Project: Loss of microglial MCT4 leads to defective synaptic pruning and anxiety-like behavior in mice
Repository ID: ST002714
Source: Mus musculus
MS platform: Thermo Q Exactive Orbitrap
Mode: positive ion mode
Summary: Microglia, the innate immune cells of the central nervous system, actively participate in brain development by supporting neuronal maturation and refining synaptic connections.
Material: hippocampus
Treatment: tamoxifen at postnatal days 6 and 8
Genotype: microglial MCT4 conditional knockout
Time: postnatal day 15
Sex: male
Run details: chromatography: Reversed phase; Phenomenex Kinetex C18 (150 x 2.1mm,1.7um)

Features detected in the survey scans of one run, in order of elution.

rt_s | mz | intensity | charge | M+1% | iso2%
105 | 490.286 | 1.6e5 | - | - | -
105 | 838.618 | 1.3e5 | - | - | -
105 | 164.144 | 1.1e5 | - | - | -
105 | 99.081 | 1.0e5 | - | - | -
105 | 119.037 | 7.0e4 | - | - | -
105 | 124.040 | 6.5e4 | - | - | -
105 | 222.017 | 6.4e4 | - | - | -
105 | 154.486 | 5.7e4 | - | - | -
105 | 326.920 | 5.7e4 | - | - | -
105 | 103.956 | 5.6e4 | - | - | -
105 | 128.071 | 5.2e4 | - | - | -
105 | 126.956 | 4.7e4 | - | - | -
105 | 183.982 | 4.4e4 | - | - | -
105 | 123.117 | 4.1e4 | - | - | -
105 | 124.957 | 4.1e4 | - | - | -
105 | 212.144 | 4.8e5 | 1 | 20 | -
105 | 88.509 | 4.6e5 | - | - | -
105 | 171.149 | 4.5e5 | 1 | 12 | -
105 | 210.135 | 3.9e5 | - | - | -
105 | 200.996 | 3.8e5 | - | - | -
105 | 167.999 | 2.9e5 | - | - | -
105 | 140.986 | 2.7e5 | - | - | -
105 | 181.988 | 2.3e5 | - | - | -
105 | 195.994 | 2.2e5 | - | - | -
105 | 113.017 | 1.7e5 | - | - | -
105 | 164.067 | 1.1e5 | - | - | -
105 | 192.977 | 8.5e4 | - | - | -
105 | 195.020 | 7.4e4 | - | - | -
105 | 194.975 | 6.7e4 | - | - | -
105 | 94.547 | 5.9e4 | - | - | -
105 | 80.050 | 5.5e4 | - | - | -
105 | 132.048 | 5.0e4 | - | - | -
105 | 169.978 | 5.7e5 | - | - | -
105 | 208.040 | 5.7e5 | - | - | -
105 | 114.091 | 5.3e5 | - | - | -
105 | 153.994 | 4.9e5 | - | - | -
105 | 328.916 | 4.5e5 | 1 | 17 | -
105 | 223.989 | 3.6e5 | - | - | -
105 | 194.022 | 3.1e5 | - | - | -
105 | 155.987 | 2.7e5 | - | - | -
105 | 159.084 | 2.1e5 | - | - | -
105 | 124.087 | 2.0e5 | - | - | -
105 | 90.507 | 2.0e5 | - | - | -
105 | 143.011 | 1.8e5 | - | - | -
105 | 74.097 | 1.4e5 | - | - | -
105 | 89.008 | 1.2e5 | - | - | -
105 | 300.529 | 1.0e5 | - | - | -
105 | 355.877 | 9.8e4 | - | - | -
105 | 137.000 | 9.3e4 | - | - | -
105 | 157.006 | 7.9e4 | - | - | -
105 | 173.079 | 6.9e4 | - | - | -
105 | 174.128 | 6.5e4 | - | - | -
105 | 134.045 | 6.3e4 | - | - | -
105 | 127.967 | 6.1e4 | - | - | -
105 | 400.369 | 6.0e4 | - | - | -
105 | 331.915 | 5.8e4 | - | - | -
105 | 199.181 | 5.7e4 | - | - | -
105 | 129.959 | 5.7e4 | - | - | -
105 | 226.952 | 5.3e4 | - | - | -
105 | 308.091 | 4.4e4 | - | - | -
106 | 185.115 | 3.3e5 | - | - | -
106 | 174.999 | 1.2e5 | - | - | -
106 | 149.024 | 1.1e5 | - | - | -
106 | 838.284 | 9.7e4 | - | - | -
106 | 180.100 | 7.2e4 | - | - | -
106 | 169.123 | 5.0e4 | - | - | -
106 | 94.045 | 5.9e5 | - | - | -
106 | 88.509 | 4.7e5 | - | - | -
106 | 90.009 | 4.2e5 | - | - | -
106 | 170.118 | 3.8e5 | - | - | -
106 | 113.071 | 3.4e5 | - | - | -
106 | 188.128 | 2.5e5 | - | - | -
106 | 90.007 | 2.4e5 | - | - | -
106 | 142.123 | 1.6e5 | - | - | -
106 | 91.006 | 1.5e5 | - | - | -
106 | 215.125 | 1.0e5 | - | - | -
106 | 125.096 | 7.6e4 | - | - | -
106 | 97.065 | 5.0e4 | - | - | -
106 | 211.133 | 4.8e4 | - | - | -
106 | 157.029 | 4.6e4 | - | - | -
106 | 158.986 | 3.9e5 | - | - | -
106 | 90.507 | 2.0e5 | - | - | -
106 | 178.991 | 1.2e5 | - | - | -
106 | 300.278 | 1.1e5 | - | - | -
106 | 304.212 | 1.0e5 | - | - | -
106 | 179.014 | 7.3e4 | - | - | -
106 | 227.128 | 5.7e4 | - | - | -
106 | 136.076 | 4.1e4 | - | - | -
107 | 123.049 | 4.6e5 | - | - | -
107 | 176.144 | 3.2e5 | 1 | 15 | -
107 | 239.175 | 2.6e5 | 1 | 17 | -
107 | 118.032 | 1.7e5 | - | - | -
107 | 260.186 | 1.3e5 | - | - | -
107 | 119.026 | 1.3e5 | - | - | -
107 | 178.159 | 7.3e4 | - | - | -
107 | 165.983 | 7.2e4 | - | - | -
107 | 139.999 | 6.7e4 | - | - | -
107 | 400.035 | 6.2e4 | - | - | -
107 | 251.126 | 6.0e4 | - | - | -
107 | 169.006 | 5.7e4 | - | - | -
107 | 200.013 | 4.7e4 | - | - | -
107 | 132.066 | 4.0e4 | - | - | -
107 | 152.071 | 3.3e4 | - | - | -
107 | 223.142 | 4.2e5 | - | - | -
107 | 171.100 | 3.2e5 | - | - | -
107 | 215.979 | 2.9e5 | - | - | -
107 | 154.985 | 2.8e5 | - | - | -
107 | 180.022 | 2.1e5 | - | - | -
107 | 183.986 | 1.1e5 | - | - | -
107 | 112.519 | 9.9e4 | - | - | -
107 | 90.005 | 8.4e4 | - | - | -
107 | 166.991 | 6.0e4 | - | - | -
107 | 167.982 | 4.9e4 | - | - | -
107 | 164.136 | 4.6e4 | - | - | -
107 | 391.284 | 3.0e4 | - | - | -
107 | 197.154 | 2.5e4 | - | - | -
107 | 180.045 | 5.7e5 | - | - | -
107 | 362.254 | 5.5e4 | - | - | -
107 | 202.126 | 4.6e4 | - | - | -
108 | 198.128 | 6.0e5 | 1 | 11 | -
108 | 204.105 | 6.0e5 | - | - | -
108 | 119.523 | 7.3e4 | - | - | -
108 | 70.048 | 3.9e4 | - | - | -
108 | 132.035 | 1.0e5 | - | - | -
108 | 119.086 | 4.7e4 | - | - | -
108 | 129.055 | 4.0e4 | - | - | -
108 | 299.149 | 5.4e5 | 1 | 17 | -
108 | 135.081 | 3.4e5 | - | - | -
108 | 181.015 | 2.4e5 | - | - | -
108 | 218.065 | 1.5e5 | - | - | -
108 | 165.076 | 1.5e5 | - | - | -
108 | 197.551 | 1.2e5 | - | - | -
108 | 260.022 | 1.0e5 | - | - | -
108 | 184.134 | 8.7e4 | - | - | -
108 | 129.536 | 8.4e4 | - | - | -
108 | 102.128 | 7.5e4 | - | - | -
108 | 107.086 | 7.1e4 | - | - | -
108 | 143.107 | 3.5e4 | - | - | -
108 | 183.982 | 3.2e4 | - | - | -
109 | 172.133 | 6.2e5 | - | - | -
109 | 110.023 | 6.1e5 | - | - | -
109 | 213.142 | 5.7e5 | 1 | 10 | -
109 | 194.115 | 5.0e5 | - | - | -
109 | 213.983 | 4.2e5 | - | - | -
109 | 68.993 | 4.1e5 | - | - | -
109 | 199.015 | 2.7e5 | - | - | -
109 | 110.025 | 2.1e5 | - | - | -
109 | 112.021 | 1.9e5 | - | - | -
109 | 124.544 | 1.3e5 | - | - | -
109 | 109.101 | 1.3e5 | - | - | -
109 | 131.035 | 1.3e5 | - | - | -
109 | 198.017 | 1.2e5 | - | - | -
109 | 155.107 | 1.1e5 | - | - | -
109 | 102.066 | 9.7e4 | - | - | -
109 | 120.081 | 7.2e4 | - | - | -
109 | 124.059 | 5.9e4 | - | - | -
109 | 223.181 | 5.6e4 | - | - | -
109 | 133.530 | 5.5e4 | - | - | -
109 | 468.309 | 5.3e4 | - | - | -
109 | 303.059 | 4.9e4 | - | - | -
109 | 84.508 | 4.6e4 | - | - | -
109 | 224.989 | 4.5e4 | - | - | -
109 | 89.002 | 4.4e4 | - | - | -
109 | 94.547 | 4.4e4 | - | - | -
109 | 193.122 | 4.3e4 | - | - | -
109 | 119.014 | 3.9e4 | - | - | -
109 | 127.112 | 3.6e4 | - | - | -
109 | 258.170 | 3.4e4 | - | - | -
109 | 192.023 | 3.3e4 | - | - | -
109 | 114.961 | 3.3e4 | - | - | -
109 | 100.112 | 3.2e4 | - | - | -
109 | 197.014 | 3.0e4 | - | - | -
109 | 138.991 | 2.8e4 | - | - | -
109 | 183.010 | 1.1e5 | - | - | -
109 | 123.046 | 8.1e4 | - | - | -
109 | 290.610 | 8.0e4 | - | - | -
109 | 188.958 | 6.4e4 | - | - | -
109 | 108.023 | 5.9e4 | - | - | -
109 | 239.166 | 2.4e4 | - | - | -
109 | 273.167 | 5.8e4 | - | - | -
109 | 181.123 | 5.1e4 | - | - | -
109 | 99.512 | 4.3e4 | - | - | -
109 | 187.134 | 3.0e4 | - | - | -
110 | 116.107 | 1.9e5 | - | - | -
110 | 404.222 | 1.4e5 | - | - | -
110 | 330.228 | 5.3e4 | - | - | -
110 | 198.149 | 3.9e5 | - | - | -
110 | 216.160 | 2.6e5 | - | - | -
110 | 163.991 | 6.4e4 | - | - | -
110 | 103.037 | 2.5e4 | - | - | -
110 | 401.727 | 2.4e4 | - | - | -
111 | 110.017 | 3.0e5 | - | - | -
111 | 68.993 | 2.6e5 | - | - | -
111 | 218.121 | 1.6e5 | - | - | -
111 | 194.118 | 1.4e5 | - | - | -
111 | 401.246 | 1.2e5 | - | - | -
111 | 104.107 | 9.4e4 | - | - | -
111 | 207.018 | 6.5e4 | - | - | -
111 | 162.575 | 6.4e4 | - | - | -
111 | 202.159 | 5.8e4 | - | - | -
